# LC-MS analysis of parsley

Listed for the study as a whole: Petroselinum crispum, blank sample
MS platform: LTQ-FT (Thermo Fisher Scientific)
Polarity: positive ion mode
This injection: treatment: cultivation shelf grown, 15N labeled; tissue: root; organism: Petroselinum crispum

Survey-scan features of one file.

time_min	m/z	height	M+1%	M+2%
41.76	765.2230	7.3e5	39	12
41.82	599.1964	5.4e5	28	7
42.06	609.1445	4.7e5	31	8
42.34	333.0964	1.9e5	16	-
42.49	487.2927	2.5e5	-	-
42.56	727.2067	5.7e5	33	10
42.87	503.1904	4.6e6	29	6
42.87	539.2260	7.0e5	29	6
42.87	538.2280	5.2e5	-	-
42.87	699.2789	4.0e5	37	-
42.87	311.1275	3.8e5	19	-
42.87	341.1380	3.1e5	22	-
42.87	1059.4201	2.3e5	51	-
42.87	669.2691	2.2e5	38	-
42.87	323.1274	1.7e5	21	-
42.95	639.2261	4.5e5	30	-
42.95	638.2286	3.6e5	-	-
43.13	595.1659	2.0e5	-	-
43.29	697.1964	5.9e5	32	-
43.43	815.2752	5.9e5	45	14
43.50	639.2274	6.1e5	26	10
43.50	638.2287	4.7e5	-	-
43.73	671.2180	5.6e5	34	9
43.82	771.3121	2.3e5	42	10
43.82	789.3234	1.8e5	42	11
43.97	705.3593	2.0e5	63	-
44.74	695.1452	2.0e5	35	-
44.90	911.3224	2.6e5	49	-
44.97	724.2286	8.6e5	-	-
44.97	497.1136	4.8e5	18	-
44.97	707.2025	4.0e5	31	8
44.97	729.1843	2.1e5	30	-
44.97	479.1028	1.9e5	20	-
44.97	433.1700	1.6e5	21	-
45.05	725.2270	1.5e6	32	8
45.05	813.2066	3.4e5	37	9
45.11	471.1494	2.4e5	24	-
45.27	589.1914	2.7e5	32	10
45.32	563.2133	3.6e5	34	-
45.36	1132.3134	5.0e5	23	6
